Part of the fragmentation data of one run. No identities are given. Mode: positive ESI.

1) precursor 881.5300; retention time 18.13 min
181.0256 12
313.1198 17
314.1230 13
369.1819 21
370.1850 18
391.2241 14
392.2274 17
557.2056 10
558.2094 19
559.2114 16
579.3802 32
580.3832 85
581.3867 100
613.2686 15
614.2712 52
615.2745 54
670.3346 26
671.3371 33

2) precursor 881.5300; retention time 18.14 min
579.4311 38
580.4075 100
581.3703 84
613.2555 4
614.2924 9
615.2773 6
669.4122 8
670.3849 24
671.3553 24
824.5075 19
825.4866 34

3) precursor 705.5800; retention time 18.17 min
184.0732 100
185.0768 26
186.0775 11

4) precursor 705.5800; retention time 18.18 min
184.1013 100
185.0461 25
186.0750 10
686.6581 5
687.6357 11

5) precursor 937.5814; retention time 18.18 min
283.2159 9
725.5620 8
729.5738 10
777.8943 10
806.5352 41
823.5859 10
834.4129 8
847.4553 10
877.5242 32
878.5250 23
879.5569 100
880.5439 21
888.4749 11
901.6578 20
905.1681 10
915.1329 9
919.6144 15
920.4675 39

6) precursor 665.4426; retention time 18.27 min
318.0760 4
399.1437 6
485.2096 5
498.5228 5
533.9838 4
542.4374 4
553.3933 12
605.3804 4
607.3644 10
608.3768 12
609.3742 43
622.5608 4
630.5830 100
631.2010 5
647.5131 67
648.5147 74
656.8617 10
665.4446 49

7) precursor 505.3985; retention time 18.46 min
308.9453 4
347.1911 5
363.4133 9
373.3069 6
419.8923 4
421.1646 9
429.0582 4
445.0889 18
446.3838 4
447.2277 4
449.3773 11
450.9186 4
469.5142 11
473.2399 5
487.3905 31
488.2802 34
496.9852 38
505.3931 100

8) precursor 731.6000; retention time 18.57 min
184.0616 100
185.0663 24
186.0709 8
682.1821 25
712.6000 4
713.6241 12

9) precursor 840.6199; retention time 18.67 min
478.3712 20
526.2944 54
584.4315 4
655.6344 6
657.5403 4
755.5665 88
779.9475 5
780.6422 30
781.5587 17
782.6349 100
783.6105 5
784.5034 13
793.4686 5
804.6962 22
805.7401 8
806.7757 5
822.8275 4
823.6239 3

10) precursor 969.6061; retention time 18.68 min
245.0936 10
281.2473 5
311.2580 19
401.2084 21
611.4064 100
612.4104 28

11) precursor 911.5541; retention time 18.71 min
189.0311 13
241.0624 6
245.0938 38
281.2475 12
301.1561 4
311.2581 42
401.2087 49
611.4067 100

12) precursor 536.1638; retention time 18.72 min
147.0655 23
149.0447 37
221.0841 13
223.0634 9
281.0509 100
299.0615 41
326.9656 16
341.0173 16
344.9763 12
359.0281 7
415.0364 36

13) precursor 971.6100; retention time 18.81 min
611.4643 24
612.4465 49
613.4402 11
911.8168 18
912.6692 100
913.5926 31

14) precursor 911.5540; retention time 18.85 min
189.0310 8
241.0623 4
245.0936 28
281.2473 9
301.1560 4
311.2579 35
401.2085 41
611.4065 100

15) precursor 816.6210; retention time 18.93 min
478.3508 14
502.3875 38
633.4033 4
675.5237 15
756.7193 3
757.6981 17
758.5789 100
780.5396 22
781.5161 10
796.5856 3
797.6342 3
798.5981 8
799.6349 9

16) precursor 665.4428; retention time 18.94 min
400.6664 3
532.5474 10
533.4038 4
552.3400 4
553.6050 4
580.5659 4
591.4100 4
597.6686 4
607.4951 3
608.4287 11
609.4120 46
629.5919 4
630.5822 100
646.9786 5
647.6885 62
648.5689 55
650.8618 4
656.9265 4

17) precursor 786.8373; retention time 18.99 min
184.0817 36
185.0620 7
302.1814 62
404.2778 7
424.2338 6
467.3209 64
468.2979 4
485.5280 17
602.7250 8
603.6581 62
646.7146 17
685.6803 8
686.7501 100
725.7729 19
728.5582 20
768.7436 4

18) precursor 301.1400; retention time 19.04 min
171.1891 3
227.2377 2
233.1390 1
240.2937 36
241.1527 4
242.1199 2
245.1974 6
271.0541 3
283.2427 8
284.3056 5
301.1367 100

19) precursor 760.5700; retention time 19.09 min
184.0461 100
185.0328 21
186.0636 3
760.5588 8

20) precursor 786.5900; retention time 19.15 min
184.0733 100
185.0767 23
186.0775 9

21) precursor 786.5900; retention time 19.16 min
184.0350 100
185.0759 27
186.0345 9
302.1840 4
467.3569 4
603.6838 3
685.7695 4
686.8647 13
728.6375 4

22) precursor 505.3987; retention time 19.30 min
253.1456 8
335.3510 6
389.3232 11
399.2277 7
420.8082 11
429.2659 9
445.0652 33
446.1643 20
447.1373 12
449.0294 7
468.0179 9
487.3283 52
488.3967 59
489.2674 7
496.7908 91
497.4301 19
499.0765 7
505.4027 100

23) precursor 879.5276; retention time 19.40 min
181.0261 8
313.1200 16
369.1827 26
370.1862 3
391.2245 18
523.3187 3
557.2072 25
558.2098 4
579.3813 100
580.3847 22
613.2690 54
614.2731 11
669.3316 31
670.3367 7

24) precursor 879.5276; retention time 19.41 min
579.3939 100
613.2624 9
669.3242 26
823.4646 25

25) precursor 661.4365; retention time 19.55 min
437.1877 3
493.2504 34
549.3126 100
605.3752 100
661.4382 40

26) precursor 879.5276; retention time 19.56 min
181.0261 9
283.1094 3
313.1197 17
369.1825 27
391.2242 20
557.2065 26
579.3810 100
613.2686 53
669.3312 29

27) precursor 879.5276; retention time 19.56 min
579.3709 100
613.2739 9
669.3248 24
823.4573 26

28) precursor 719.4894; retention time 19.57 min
184.0238 100
185.0286 15
661.3569 6
701.5358 13
702.6075 4

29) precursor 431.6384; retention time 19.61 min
430.7002 40
431.6541 100

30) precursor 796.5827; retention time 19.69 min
184.0119 100
655.5092 3
737.5062 8
738.6190 5
753.4562 17
796.5894 55

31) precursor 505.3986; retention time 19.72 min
253.0991 13
307.2789 11
349.0500 9
385.2971 10
393.1434 10
420.9303 12
431.2610 10
441.1085 12
445.3407 22
446.2753 13
447.1133 27
449.4543 13
469.2291 20
470.4273 16
477.6591 9
487.4538 82
488.3448 100
496.9285 33

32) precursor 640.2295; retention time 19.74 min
237.0772 100
311.0978 13
355.0892 4
371.0933 14
385.0582 6
459.1331 4
623.3237 3

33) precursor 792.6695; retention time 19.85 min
184.0732 49
252.2685 11
264.2682 100
282.2791 11
614.6228 4

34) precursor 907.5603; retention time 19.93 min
181.0261 7
313.1200 15
369.1827 24
419.2561 16
551.3505 3
557.2070 25
607.4124 100
613.2687 52
669.3315 31

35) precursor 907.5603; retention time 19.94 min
607.4683 100
613.3272 9
669.3746 24
851.5524 25

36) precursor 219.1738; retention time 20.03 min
107.0899 12
121.1169 14
123.0974 3
135.1785 6
145.0915 9
157.8309 5
159.0924 42
161.1890 4
163.1101 7
172.1325 9
175.1265 4
175.9355 6
178.0542 21
191.2009 14
201.2139 36
203.1857 100

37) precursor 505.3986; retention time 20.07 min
253.3057 7
313.2329 6
335.4012 6
362.2936 7
386.2417 6
417.4439 20
423.3917 6
427.4803 6
431.2617 10
444.7962 16
446.2125 8
447.3069 14
448.4447 7
461.1350 8
487.5619 63
488.4052 52
489.0478 7
497.0224 100

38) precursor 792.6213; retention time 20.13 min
104.1067 5
184.0731 35
250.2525 10
262.2527 100
264.2681 7
280.2633 9
478.3294 9
614.6233 4
630.6189 3

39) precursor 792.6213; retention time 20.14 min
184.0802 6
262.2399 46
478.3522 11
612.6002 100
614.6789 14
630.6292 31
651.5572 11
663.9010 5
734.6132 16
756.6642 3
774.6379 10
792.6277 4

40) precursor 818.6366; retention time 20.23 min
478.3680 6
504.3783 11
638.6133 5
758.5795 11
759.6793 10
760.5800 100
782.6891 3
800.2797 5
801.1605 3

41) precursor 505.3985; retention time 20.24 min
194.9233 36
245.9249 31
249.2794 31
256.1232 38
287.0047 26
408.3463 35
408.8853 33
446.2753 100
460.1318 40
465.8709 32

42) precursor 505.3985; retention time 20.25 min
150.9723 6
225.0791 8
253.1270 5
404.7051 15
407.3973 5
418.7118 9
428.3397 7
431.3693 8
445.3544 6
446.3585 68
447.3193 23
449.4310 8
463.5439 7
477.2302 8
487.5196 44
488.3763 100
495.9325 5
497.0660 43

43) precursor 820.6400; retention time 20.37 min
184.0200 37
478.4446 4
504.4310 8
651.6203 4
761.5673 23
762.6043 75
782.5845 100
783.5877 26
803.7393 5

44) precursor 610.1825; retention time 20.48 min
147.0655 8
149.0447 12
221.0842 34
239.0949 6
266.9988 16
281.0510 24
285.0095 16
299.0616 9
326.9659 3
355.0699 100
400.9844 16
415.0367 11

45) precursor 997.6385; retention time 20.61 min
245.0938 10
309.2791 4
339.2891 17
401.2086 20
639.4377 100
640.4415 14

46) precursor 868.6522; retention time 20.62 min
146.9818 88
233.2455 12
433.9424 10
504.3424 27
506.3614 45
519.6194 10
526.3297 100
600.4995 20
603.5308 26
625.5163 78
627.5267 25
649.5040 14
685.4484 12
749.5089 52
751.5187 12
808.5704 37
810.5822 15
866.5159 10

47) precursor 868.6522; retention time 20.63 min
504.4290 6
506.4575 5
526.3549 23
783.5667 18
808.5845 55
809.5550 13
810.6022 83
832.5798 11
833.5477 5
868.6397 100

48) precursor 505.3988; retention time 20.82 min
193.2452 5
235.1714 6
253.1357 3
333.3993 3
371.1885 4
407.2252 11
412.9264 4
421.4160 4
439.3178 3
447.2991 100
449.4951 20
469.6522 9
475.2852 4
487.4411 33
488.3802 36
489.1937 3
496.9280 26

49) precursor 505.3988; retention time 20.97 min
253.0424 10
343.1871 11
371.1775 13
404.8829 11
421.0119 18
445.1811 27
446.2655 32
447.2228 55
448.2841 14
449.3845 43
461.4394 14
463.1983 17
469.3082 10
487.3528 100
488.3252 77
496.1714 22
496.9259 70
497.5798 34

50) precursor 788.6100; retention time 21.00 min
184.0704 100
185.0334 23
186.0581 10
506.3607 4
664.6974 4
712.6262 3
729.5299 5
771.7075 3

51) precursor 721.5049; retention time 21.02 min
184.0902 100
399.0193 25
408.1008 28
425.5151 34
463.4359 61
507.4529 25
564.2100 27
575.2545 30
578.2625 35
597.6185 59
617.6371 34
636.5724 75
663.5958 65
676.7233 60
685.4499 30
702.5272 50
703.4001 64
704.5085 51

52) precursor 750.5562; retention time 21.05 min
184.0732 100
185.0767 25
186.0776 8
551.3203 3
607.3873 3

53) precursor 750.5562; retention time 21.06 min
184.0213 100
185.1396 24
186.0565 21
364.3678 12
625.6379 24
626.5661 27
628.5086 4
663.5197 54
664.5629 9
672.4953 5
682.8295 6
707.8640 4
708.8045 6
712.4453 4
714.6979 4
715.9130 5
732.6656 15
733.5278 5

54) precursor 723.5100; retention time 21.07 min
599.5818 11
607.3151 5
608.3898 6
662.7176 4
663.4658 75
664.4716 100
665.3878 3
705.4360 18
706.6216 7

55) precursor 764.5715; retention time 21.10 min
184.0486 22
378.3088 16
379.0441 11
404.3308 44
480.2097 14
500.4084 11
582.6405 16
654.5769 11
662.7605 16
663.5634 100
666.5061 12
680.0879 18
707.1160 26
721.0347 15
741.2549 17
746.4428 78
747.4805 16
748.4429 18

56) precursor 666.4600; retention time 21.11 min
440.2069 8
441.2101 18
442.2125 11
495.2586 4
496.2697 34
497.2719 95
498.2748 100
552.3333 8
553.3351 40
554.3380 67
609.3959 6
610.4000 17

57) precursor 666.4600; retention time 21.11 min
553.3847 6
554.3618 12
608.6000 4
609.4943 29
610.4236 100

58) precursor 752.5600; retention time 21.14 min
184.0591 4
363.7067 3
364.3481 9
389.4317 7
390.3513 5
611.5655 100
664.5726 5
692.6332 5
693.9645 3

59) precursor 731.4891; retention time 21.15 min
184.1570 7
663.4022 100
713.5726 4
731.4939 22

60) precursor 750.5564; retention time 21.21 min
184.0845 100
185.1674 37
244.9595 20
390.4736 20
497.3426 56
587.8400 19
609.4778 55
625.5197 36
626.4799 22
663.5666 94
664.4764 30
691.5914 66
692.5749 20
707.0529 20
707.7312 27
721.4460 38
732.7445 23
733.5059 29

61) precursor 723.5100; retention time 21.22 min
184.1701 17
185.0943 7
186.1711 6
462.3184 4
469.4581 8
470.3970 6
598.5265 4
599.6081 12
603.4520 6
604.5530 18
605.4490 4
608.4536 6
660.2004 4
663.4371 59
664.5393 100
704.5641 6
705.5280 34
706.4499 25

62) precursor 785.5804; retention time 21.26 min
98.9840 100
101.0595 5
119.0702 7
147.0207 5
151.0155 5
153.0312 3
169.0262 6
183.0417 35
184.0734 12
199.0367 73
217.0473 45
244.9974 27
263.0080 10
281.0186 16
469.3290 6

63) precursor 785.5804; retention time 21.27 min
199.0148 3
262.9797 4
451.3032 5
469.3184 12
497.2354 6
515.2502 21
533.2504 41
603.5218 10
703.5557 25
720.9898 5
721.6077 100
749.5200 20
767.4927 56

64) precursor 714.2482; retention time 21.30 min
207.0217 6
237.0418 100
311.0277 15
355.0196 8
371.0613 13
385.0381 7
445.1045 6
459.1129 6
533.0607 4

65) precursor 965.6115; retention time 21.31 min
95.0998 3
311.2928 6
313.1210 5
327.1797 3
369.1808 10
419.2566 5
484.4763 3
557.2052 10
579.3747 4
607.4107 100
613.2675 47
669.3305 41
723.9332 4
851.4968 7
883.8060 3
907.5688 4
946.5938 6
965.6141 24

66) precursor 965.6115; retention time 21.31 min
579.3776 4
665.5048 4
905.5654 3
907.5895 100
947.7247 3

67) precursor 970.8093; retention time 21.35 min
182.0322 3
313.1198 3
314.1261 9
369.1825 10
370.1887 11
482.5061 13
558.2123 19
614.2748 46
615.2806 4
669.6562 9
670.3398 28
670.6624 100
671.3375 3

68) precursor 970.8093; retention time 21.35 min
614.3619 8
669.9677 33
670.6860 100
913.8549 4
914.8064 22

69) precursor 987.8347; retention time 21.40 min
671.4027 16
687.6635 40
702.7659 26
717.4467 14
734.3346 14
735.2811 14
768.7172 17
769.7642 14
872.6055 18
902.5413 31
903.5406 24
927.7186 15
928.6285 17
929.6511 37
930.5872 38
952.6598 42
970.1812 28
970.9255 100

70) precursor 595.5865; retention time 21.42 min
537.4820 100
577.4186 12

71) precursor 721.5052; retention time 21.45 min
184.0323 100
185.0946 9

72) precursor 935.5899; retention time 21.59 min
181.0260 8
313.1198 17
369.1824 24
447.2868 16
557.2065 25
579.3807 3
613.2686 51
635.4431 100
669.3311 28

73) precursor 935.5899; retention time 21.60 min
613.2676 9
635.4575 100
669.3259 24
879.5335 25

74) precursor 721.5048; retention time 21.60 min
122.9933 4
184.0732 100
185.0771 9
212.2082 4
224.0289 4
244.7893 4
290.1943 4
367.0562 5
492.0444 4
597.2206 5
618.3209 6
661.2726 5

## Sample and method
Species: Homo sapiens
MS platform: LTQ Velos ETD
Material: cerebrospinal fluid
Clinical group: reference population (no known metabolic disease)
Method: lipidomics LC-MS/MS positive mode
Study: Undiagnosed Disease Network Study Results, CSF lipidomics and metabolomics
